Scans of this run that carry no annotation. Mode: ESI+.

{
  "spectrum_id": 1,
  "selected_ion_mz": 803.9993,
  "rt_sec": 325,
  "productMz": [131.071, 133.087, 144.077, 145.087, 166.091, 175.097, 177.114, 221.140, 481.264, 525.292, 569.319, 613.345, 657.371, 701.401],
  "I": [9, 100, 11, 10, 9, 15, 62, 14, 11, 11, 15, 16, 17, 14]
}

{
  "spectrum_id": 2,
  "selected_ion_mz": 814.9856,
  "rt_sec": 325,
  "productMz": [131.071, 133.087, 134.090, 144.077, 145.087, 175.098, 177.114, 178.117, 221.141, 265.168, 525.296, 569.320, 613.347, 657.373],
  "I": [9, 100, 7, 7, 10, 11, 62, 6, 19, 7, 6, 7, 8, 9]
}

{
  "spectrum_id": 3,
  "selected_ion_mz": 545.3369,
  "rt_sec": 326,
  "productMz": [89.060, 101.061, 102.069, 124.082, 131.072, 133.088, 134.091, 145.088, 146.094, 155.101, 175.098, 177.114, 178.117, 221.140],
  "I": [3, 7, 24, 17, 5, 100, 5, 17, 7, 8, 4, 34, 3, 4]
}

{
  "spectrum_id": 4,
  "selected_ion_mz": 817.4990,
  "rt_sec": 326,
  "productMz": [101.061, 102.068, 131.072, 133.088, 134.091, 145.088, 155.101, 175.098, 177.114, 178.117, 221.140, 265.169, 814.460, 814.963],
  "I": [4, 5, 8, 100, 8, 11, 4, 11, 55, 5, 12, 4, 5, 6]
}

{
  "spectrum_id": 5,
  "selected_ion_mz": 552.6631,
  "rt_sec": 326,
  "productMz": [102.069, 124.082, 133.087, 144.078, 145.087, 155.101, 177.114, 221.139, 393.213, 437.241, 449.241, 481.267, 525.294, 537.295],
  "I": [17, 12, 100, 14, 14, 11, 53, 10, 11, 14, 9, 15, 25, 12]
}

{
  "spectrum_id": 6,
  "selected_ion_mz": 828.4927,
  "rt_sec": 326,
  "productMz": [133.088, 144.078, 166.091, 175.099, 177.114, 221.140, 437.240, 481.268, 525.294, 569.322, 613.350, 657.375, 701.402, 745.428],
  "I": [100, 12, 11, 10, 56, 14, 11, 12, 13, 14, 19, 16, 14, 10]
}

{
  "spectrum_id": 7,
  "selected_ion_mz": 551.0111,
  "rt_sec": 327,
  "productMz": [102.068, 124.082, 133.087, 144.078, 145.088, 177.114, 221.141, 349.186, 393.212, 437.242, 481.265, 493.267, 525.294, 537.296],
  "I": [14, 13, 100, 16, 13, 48, 10, 8, 9, 14, 16, 8, 21, 9]
}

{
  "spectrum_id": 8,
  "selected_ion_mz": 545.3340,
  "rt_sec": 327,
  "productMz": [89.060, 101.061, 102.068, 124.081, 131.071, 133.087, 134.090, 145.087, 146.094, 155.100, 175.097, 177.113, 178.117, 221.140],
  "I": [4, 9, 26, 16, 5, 100, 6, 18, 7, 10, 5, 36, 4, 5]
}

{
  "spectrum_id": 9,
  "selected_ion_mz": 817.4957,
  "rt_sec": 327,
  "productMz": [101.060, 124.081, 131.071, 133.087, 134.090, 145.086, 155.099, 175.098, 177.113, 219.123, 221.139, 265.166, 814.455, 814.958],
  "I": [6, 5, 8, 100, 9, 9, 5, 13, 61, 8, 12, 5, 6, 5]
}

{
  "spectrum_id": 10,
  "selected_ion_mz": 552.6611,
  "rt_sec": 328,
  "productMz": [101.060, 102.068, 133.087, 134.090, 144.078, 145.086, 177.113, 305.160, 393.213, 437.237, 481.264, 493.267, 525.292, 537.292],
  "I": [11, 20, 100, 9, 19, 13, 59, 11, 12, 14, 19, 12, 26, 9]
}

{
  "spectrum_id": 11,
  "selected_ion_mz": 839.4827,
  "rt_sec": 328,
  "productMz": [131.071, 133.087, 134.090, 145.087, 146.094, 175.097, 177.113, 215.128, 219.123, 221.140, 265.166, 836.473, 836.973, 839.482],
  "I": [8, 100, 5, 11, 5, 13, 60, 4, 5, 14, 5, 8, 9, 55]
}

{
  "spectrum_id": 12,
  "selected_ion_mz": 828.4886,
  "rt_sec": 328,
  "productMz": [131.071, 133.087, 144.079, 145.086, 166.092, 177.113, 221.140, 265.166, 481.263, 525.292, 569.318, 613.345, 657.367, 701.396],
  "I": [13, 100, 12, 11, 13, 66, 15, 10, 12, 12, 13, 16, 16, 20]
}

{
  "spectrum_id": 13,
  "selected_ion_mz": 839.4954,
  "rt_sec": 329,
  "productMz": [101.059, 102.065, 117.090, 124.080, 131.069, 133.085, 134.088, 145.085, 155.099, 175.095, 177.110, 178.114, 221.136, 265.161],
  "I": [5, 5, 5, 5, 9, 100, 8, 11, 7, 12, 55, 6, 11, 5]
}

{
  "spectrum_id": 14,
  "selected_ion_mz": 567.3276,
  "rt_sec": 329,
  "productMz": [102.067, 124.079, 133.085, 144.075, 145.085, 155.097, 177.111, 221.136, 393.204, 437.232, 481.257, 525.284, 537.281, 565.635],
  "I": [15, 9, 100, 16, 12, 7, 43, 9, 9, 11, 13, 17, 8, 8]
}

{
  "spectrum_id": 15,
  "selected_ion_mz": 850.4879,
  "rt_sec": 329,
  "productMz": [133.085, 144.075, 145.084, 166.088, 175.095, 177.110, 221.135, 437.233, 525.282, 569.312, 613.336, 657.360, 701.389, 745.414],
  "I": [100, 12, 11, 12, 11, 53, 12, 9, 10, 13, 13, 15, 12, 10]
}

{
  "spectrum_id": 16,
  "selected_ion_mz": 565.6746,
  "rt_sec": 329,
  "productMz": [102.066, 124.079, 133.084, 134.088, 144.075, 145.085, 166.088, 177.111, 221.136, 393.206, 437.231, 481.258, 525.284, 537.283],
  "I": [17, 12, 100, 7, 14, 14, 8, 53, 10, 9, 10, 15, 20, 7]
}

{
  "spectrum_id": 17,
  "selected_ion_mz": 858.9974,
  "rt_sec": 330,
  "productMz": [131.069, 133.085, 145.084, 166.088, 175.095, 177.110, 221.136, 265.162, 525.287, 569.309, 613.336, 657.361, 701.385, 745.414],
  "I": [10, 100, 10, 9, 11, 62, 14, 8, 9, 10, 9, 9, 11, 8]
}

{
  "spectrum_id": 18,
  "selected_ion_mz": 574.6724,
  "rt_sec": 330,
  "productMz": [101.058, 102.066, 111.071, 117.089, 124.078, 131.068, 133.085, 134.087, 145.084, 146.090, 155.096, 175.094, 177.110, 221.135],
  "I": [9, 26, 3, 4, 15, 6, 100, 7, 15, 9, 11, 5, 39, 5]
}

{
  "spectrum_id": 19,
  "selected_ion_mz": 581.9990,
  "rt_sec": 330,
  "productMz": [102.066, 124.078, 133.084, 144.075, 145.084, 166.087, 177.109, 221.134, 393.204, 437.230, 481.255, 525.281, 537.280, 569.305],
  "I": [16, 13, 100, 16, 12, 11, 51, 12, 9, 10, 13, 17, 9, 23]
}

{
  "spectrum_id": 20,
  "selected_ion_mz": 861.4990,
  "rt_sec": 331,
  "productMz": [101.058, 131.068, 133.084, 134.087, 145.084, 155.096, 175.094, 177.109, 178.113, 219.120, 221.134, 265.161, 858.473, 858.969],
  "I": [5, 7, 100, 6, 10, 4, 12, 57, 6, 5, 14, 6, 5, 6]
}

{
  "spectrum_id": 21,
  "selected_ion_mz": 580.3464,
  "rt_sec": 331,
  "productMz": [102.066, 124.079, 133.084, 144.074, 145.083, 177.109, 221.133, 349.177, 393.201, 437.228, 481.256, 525.279, 537.278, 569.306],
  "I": [17, 10, 100, 14, 14, 49, 11, 9, 8, 12, 14, 19, 9, 19]
}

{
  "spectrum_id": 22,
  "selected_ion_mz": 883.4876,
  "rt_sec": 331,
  "productMz": [133.084, 144.075, 177.109, 525.280, 569.308, 613.332, 657.356, 701.386, 745.409, 789.433, 880.478, 880.987, 881.487, 883.490],
  "I": [21, 4, 12, 4, 6, 5, 6, 5, 5, 4, 9, 13, 7, 100]
}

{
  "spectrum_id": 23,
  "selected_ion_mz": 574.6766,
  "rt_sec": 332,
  "productMz": [99.043, 101.059, 102.067, 117.090, 124.079, 131.068, 133.085, 134.087, 145.084, 146.092, 155.098, 175.095, 177.111, 221.136],
  "I": [4, 10, 22, 4, 19, 7, 100, 7, 17, 10, 11, 5, 43, 7]
}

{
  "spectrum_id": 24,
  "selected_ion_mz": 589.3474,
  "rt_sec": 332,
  "productMz": [101.059, 102.067, 124.079, 131.069, 133.085, 134.088, 145.085, 146.092, 155.098, 175.094, 177.111, 178.114, 221.136, 343.163],
  "I": [7, 24, 15, 6, 100, 9, 16, 9, 12, 7, 48, 5, 6, 5]
}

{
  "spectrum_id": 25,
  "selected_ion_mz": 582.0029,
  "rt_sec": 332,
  "productMz": [102.066, 124.079, 133.085, 144.075, 145.085, 155.098, 166.088, 177.110, 221.135, 393.205, 437.232, 481.257, 525.285, 569.311],
  "I": [22, 12, 100, 21, 18, 13, 12, 58, 9, 9, 8, 13, 17, 21]
}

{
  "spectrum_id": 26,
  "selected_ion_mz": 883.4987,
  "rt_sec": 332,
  "productMz": [131.069, 133.085, 134.087, 145.084, 175.095, 177.110, 178.114, 221.136, 265.161, 309.188, 880.482, 880.991, 881.490, 883.494],
  "I": [8, 100, 6, 11, 11, 64, 6, 15, 5, 5, 6, 7, 6, 61]
}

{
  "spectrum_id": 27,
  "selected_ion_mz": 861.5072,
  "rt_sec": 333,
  "productMz": [89.061, 102.067, 131.069, 133.085, 134.088, 144.076, 145.084, 155.097, 175.096, 177.110, 178.114, 221.137, 309.191, 858.979],
  "I": [6, 8, 9, 100, 12, 5, 15, 6, 18, 63, 7, 14, 7, 8]
}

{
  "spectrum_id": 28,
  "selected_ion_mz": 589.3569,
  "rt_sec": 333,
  "productMz": [101.059, 102.067, 117.091, 124.081, 131.070, 133.086, 134.089, 145.085, 146.092, 155.099, 175.096, 177.112, 178.115, 221.139],
  "I": [7, 27, 4, 16, 5, 100, 7, 15, 8, 10, 6, 39, 4, 6]
}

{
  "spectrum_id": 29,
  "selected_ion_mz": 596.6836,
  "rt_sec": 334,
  "productMz": [102.067, 124.080, 133.086, 144.077, 145.085, 166.089, 177.112, 221.138, 393.210, 437.235, 481.261, 525.289, 569.316, 594.655],
  "I": [13, 11, 100, 15, 11, 8, 47, 12, 9, 10, 12, 16, 20, 8]
}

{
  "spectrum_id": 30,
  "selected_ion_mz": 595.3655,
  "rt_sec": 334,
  "productMz": [102.068, 124.080, 133.086, 144.077, 145.086, 146.093, 155.099, 177.112, 221.138, 393.208, 437.235, 481.261, 525.287, 569.315],
  "I": [19, 13, 100, 18, 14, 9, 12, 56, 14, 9, 12, 13, 18, 22]
}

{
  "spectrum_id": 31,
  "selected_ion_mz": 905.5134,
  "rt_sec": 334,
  "productMz": [131.070, 133.086, 145.087, 175.096, 177.112, 221.138, 265.165, 613.341, 701.396, 745.413, 902.503, 903.013, 903.511, 905.516],
  "I": [6, 72, 6, 10, 38, 13, 6, 7, 7, 6, 7, 14, 7, 100]
}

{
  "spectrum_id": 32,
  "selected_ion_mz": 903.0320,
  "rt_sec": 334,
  "productMz": [131.070, 133.086, 144.078, 145.086, 166.089, 175.096, 177.112, 178.116, 221.137, 265.164, 613.342, 657.370, 701.391, 745.424],
  "I": [10, 100, 7, 8, 7, 11, 64, 8, 19, 7, 7, 8, 8, 9]
}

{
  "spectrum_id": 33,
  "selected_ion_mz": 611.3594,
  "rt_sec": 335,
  "productMz": [102.067, 124.081, 133.086, 144.077, 145.085, 155.097, 166.090, 177.112, 221.138, 481.264, 525.289, 569.316, 609.332, 609.668],
  "I": [18, 17, 100, 16, 16, 11, 11, 58, 13, 13, 14, 18, 13, 13]
}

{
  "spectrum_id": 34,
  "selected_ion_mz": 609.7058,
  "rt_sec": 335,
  "productMz": [102.067, 124.080, 133.086, 144.077, 145.086, 166.090, 175.096, 177.112, 221.138, 437.235, 481.263, 525.288, 569.316, 581.316],
  "I": [16, 15, 100, 14, 14, 8, 7, 48, 12, 9, 8, 11, 19, 8]
}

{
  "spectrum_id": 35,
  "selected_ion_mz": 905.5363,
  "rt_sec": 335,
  "productMz": [101.059, 131.071, 133.086, 134.089, 145.085, 175.096, 177.112, 219.122, 221.138, 265.165, 309.190, 613.340, 902.511, 903.014],
  "I": [5, 8, 100, 8, 9, 13, 55, 6, 12, 7, 5, 5, 6, 10]
}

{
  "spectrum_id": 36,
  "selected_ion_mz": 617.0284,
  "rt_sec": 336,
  "productMz": [102.068, 124.081, 133.086, 134.089, 144.076, 145.086, 155.099, 175.095, 177.112, 221.137, 481.261, 525.288, 569.316, 613.338],
  "I": [13, 12, 100, 10, 14, 12, 10, 9, 59, 11, 8, 8, 12, 14]
}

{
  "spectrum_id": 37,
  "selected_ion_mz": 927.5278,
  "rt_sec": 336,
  "productMz": [131.070, 133.085, 134.088, 175.096, 177.112, 188.103, 221.139, 657.367, 701.397, 745.418, 924.514, 925.031, 925.533, 927.530],
  "I": [6, 62, 6, 7, 37, 6, 10, 6, 6, 7, 10, 14, 9, 100]
}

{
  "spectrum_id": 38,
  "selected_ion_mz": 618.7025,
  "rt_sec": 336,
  "productMz": [101.059, 102.067, 124.080, 131.070, 133.085, 134.088, 145.085, 146.092, 155.097, 175.095, 177.111, 178.114, 221.137, 569.309],
  "I": [7, 21, 15, 5, 100, 5, 13, 9, 10, 6, 41, 5, 5, 4]
}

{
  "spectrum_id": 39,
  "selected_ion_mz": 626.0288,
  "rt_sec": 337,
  "productMz": [102.067, 124.080, 133.085, 144.076, 145.085, 146.092, 177.111, 221.137, 481.259, 525.285, 569.312, 613.336, 624.004, 624.340],
  "I": [14, 19, 100, 21, 10, 13, 53, 13, 13, 14, 19, 22, 17, 13]
}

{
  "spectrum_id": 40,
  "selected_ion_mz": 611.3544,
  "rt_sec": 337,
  "productMz": [102.067, 124.079, 133.085, 144.076, 145.084, 146.092, 155.097, 166.089, 177.110, 221.136, 481.254, 525.286, 569.307, 609.322],
  "I": [17, 16, 100, 22, 12, 12, 15, 14, 58, 14, 15, 13, 22, 13]
}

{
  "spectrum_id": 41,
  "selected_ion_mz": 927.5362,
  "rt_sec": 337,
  "productMz": [113.058, 131.068, 133.085, 134.088, 145.085, 175.096, 177.111, 215.126, 219.121, 221.137, 265.164, 745.414, 924.517, 925.017],
  "I": [6, 9, 100, 8, 5, 21, 60, 5, 8, 11, 7, 5, 6, 7]
}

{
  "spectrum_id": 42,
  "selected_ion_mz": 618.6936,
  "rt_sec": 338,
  "productMz": [101.058, 102.065, 117.088, 124.078, 131.068, 133.083, 134.086, 145.082, 146.090, 155.096, 175.092, 177.108, 221.134, 539.994],
  "I": [7, 26, 5, 17, 7, 100, 6, 13, 14, 10, 8, 43, 8, 5]
}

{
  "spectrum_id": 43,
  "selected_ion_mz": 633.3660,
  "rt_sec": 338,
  "productMz": [101.057, 102.065, 117.088, 124.078, 131.067, 133.083, 134.086, 145.083, 146.090, 155.096, 175.092, 177.109, 221.134, 525.277],
  "I": [5, 19, 4, 16, 6, 100, 7, 12, 8, 11, 6, 45, 8, 4]
}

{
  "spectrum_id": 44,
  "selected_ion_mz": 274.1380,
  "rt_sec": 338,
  "productMz": [105.068, 115.052, 123.041, 133.062, 143.046, 147.040, 151.095, 152.103, 161.056, 162.058, 171.039, 189.051, 190.054, 274.138],
  "I": [8, 33, 20, 17, 17, 32, 12, 12, 28, 4, 22, 100, 12, 17]
}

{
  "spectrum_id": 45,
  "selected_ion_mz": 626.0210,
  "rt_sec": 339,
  "productMz": [102.065, 124.078, 133.083, 144.073, 145.082, 177.108, 221.133, 481.251, 525.277, 569.298, 613.328, 623.021, 624.005, 624.334],
  "I": [22, 13, 100, 17, 14, 54, 13, 15, 14, 17, 14, 16, 16, 11]
}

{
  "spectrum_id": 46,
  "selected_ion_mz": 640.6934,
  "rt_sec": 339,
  "productMz": [102.065, 133.083, 144.074, 145.082, 155.095, 166.086, 177.108, 221.132, 481.252, 525.277, 569.302, 613.329, 638.668, 639.006],
  "I": [17, 100, 21, 13, 15, 12, 66, 13, 10, 12, 17, 17, 12, 10]
}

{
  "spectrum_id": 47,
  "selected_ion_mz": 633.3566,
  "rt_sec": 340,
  "productMz": [101.056, 102.063, 117.086, 124.076, 131.065, 133.081, 134.083, 145.079, 146.088, 155.092, 175.088, 177.105, 178.108, 221.130],
  "I": [6, 19, 6, 17, 6, 100, 9, 15, 10, 14, 5, 46, 5, 10]
}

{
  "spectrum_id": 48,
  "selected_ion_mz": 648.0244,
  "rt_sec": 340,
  "productMz": [101.056, 102.063, 124.075, 131.064, 133.081, 134.084, 144.071, 145.080, 146.088, 155.093, 175.089, 177.105, 221.129, 613.314],
  "I": [6, 19, 16, 10, 100, 7, 6, 15, 11, 15, 6, 51, 9, 7]
}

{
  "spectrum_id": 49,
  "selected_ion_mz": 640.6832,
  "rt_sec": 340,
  "productMz": [102.063, 124.075, 133.080, 134.083, 144.071, 145.080, 166.081, 177.105, 221.130, 525.265, 569.290, 613.315, 638.656, 638.992],
  "I": [17, 16, 100, 11, 16, 11, 17, 62, 12, 12, 18, 18, 19, 13]
}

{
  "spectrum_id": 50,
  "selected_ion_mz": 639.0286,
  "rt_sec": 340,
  "productMz": [102.063, 124.077, 133.080, 134.082, 144.070, 145.079, 155.092, 166.083, 177.105, 211.134, 221.128, 481.244, 569.294, 613.318],
  "I": [13, 13, 100, 9, 20, 12, 11, 15, 53, 12, 11, 10, 18, 24]
}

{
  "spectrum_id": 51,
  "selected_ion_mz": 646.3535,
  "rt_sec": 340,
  "productMz": [101.056, 102.063, 117.086, 124.076, 131.065, 133.081, 134.084, 145.079, 146.087, 155.092, 168.100, 175.090, 177.105, 221.129],
  "I": [8, 24, 5, 19, 9, 100, 9, 15, 13, 16, 5, 8, 53, 9]
}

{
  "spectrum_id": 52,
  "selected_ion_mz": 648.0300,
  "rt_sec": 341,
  "productMz": [101.055, 102.063, 124.075, 131.064, 133.080, 134.082, 145.079, 146.087, 155.092, 168.101, 175.089, 177.105, 221.128, 613.315],
  "I": [8, 18, 16, 7, 100, 7, 11, 7, 10, 4, 5, 41, 7, 4]
}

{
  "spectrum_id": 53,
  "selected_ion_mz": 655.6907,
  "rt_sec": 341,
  "productMz": [102.063, 124.075, 131.063, 133.081, 144.070, 145.079, 155.093, 166.083, 177.105, 221.130, 525.265, 569.288, 613.316, 653.668],
  "I": [13, 13, 10, 100, 21, 11, 12, 10, 61, 14, 13, 14, 16, 12]
}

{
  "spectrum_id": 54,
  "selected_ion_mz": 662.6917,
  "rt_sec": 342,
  "productMz": [101.055, 102.063, 124.075, 131.064, 133.080, 144.071, 145.079, 146.087, 155.092, 175.089, 177.104, 221.129, 569.292, 613.316],
  "I": [6, 22, 14, 5, 100, 8, 12, 12, 13, 9, 53, 8, 6, 7]
}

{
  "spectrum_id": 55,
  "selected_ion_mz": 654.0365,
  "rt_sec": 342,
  "productMz": [102.063, 124.075, 133.080, 144.070, 145.080, 146.086, 155.091, 166.084, 177.104, 221.127, 481.241, 525.264, 569.291, 613.313],
  "I": [18, 19, 100, 28, 23, 10, 9, 12, 60, 11, 12, 13, 12, 14]
}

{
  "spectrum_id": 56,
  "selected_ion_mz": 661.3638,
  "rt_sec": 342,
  "productMz": [101.055, 102.063, 117.086, 124.075, 131.065, 133.080, 134.083, 144.070, 145.079, 146.086, 155.092, 175.089, 177.105, 221.128],
  "I": [6, 25, 5, 15, 8, 100, 7, 5, 13, 8, 11, 9, 50, 9]
}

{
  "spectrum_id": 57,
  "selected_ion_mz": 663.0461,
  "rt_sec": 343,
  "productMz": [101.056, 102.064, 124.077, 131.066, 133.082, 134.085, 144.072, 145.081, 146.088, 155.093, 175.091, 177.107, 178.109, 221.130],
  "I": [6, 17, 17, 7, 100, 8, 4, 12, 12, 14, 10, 44, 4, 10]
}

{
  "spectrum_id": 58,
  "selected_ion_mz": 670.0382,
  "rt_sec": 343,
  "productMz": [124.076, 133.082, 144.072, 145.081, 155.094, 166.085, 177.106, 221.131, 481.246, 569.294, 613.320, 657.348, 668.013, 668.346],
  "I": [13, 100, 25, 9, 9, 11, 49, 14, 9, 12, 11, 14, 11, 9]
}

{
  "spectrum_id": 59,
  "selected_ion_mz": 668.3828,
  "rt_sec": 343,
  "productMz": [102.064, 113.056, 124.076, 133.082, 144.072, 146.087, 166.085, 177.106, 178.110, 221.131, 525.271, 569.296, 613.321, 657.348],
  "I": [15, 11, 14, 100, 26, 10, 13, 57, 11, 11, 17, 13, 16, 16]
}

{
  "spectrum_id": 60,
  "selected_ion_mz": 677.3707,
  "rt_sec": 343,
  "productMz": [101.057, 102.064, 124.077, 133.082, 134.085, 144.072, 145.081, 146.089, 155.094, 166.083, 175.090, 177.106, 221.132, 657.348],
  "I": [7, 19, 13, 100, 7, 9, 13, 13, 15, 7, 8, 56, 11, 7]
}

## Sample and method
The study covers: Homo sapiens, Rattus norvegicus
Mass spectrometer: maXis
Preparation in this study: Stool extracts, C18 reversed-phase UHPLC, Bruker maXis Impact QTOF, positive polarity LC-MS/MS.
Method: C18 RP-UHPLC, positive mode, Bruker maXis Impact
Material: stool
Study: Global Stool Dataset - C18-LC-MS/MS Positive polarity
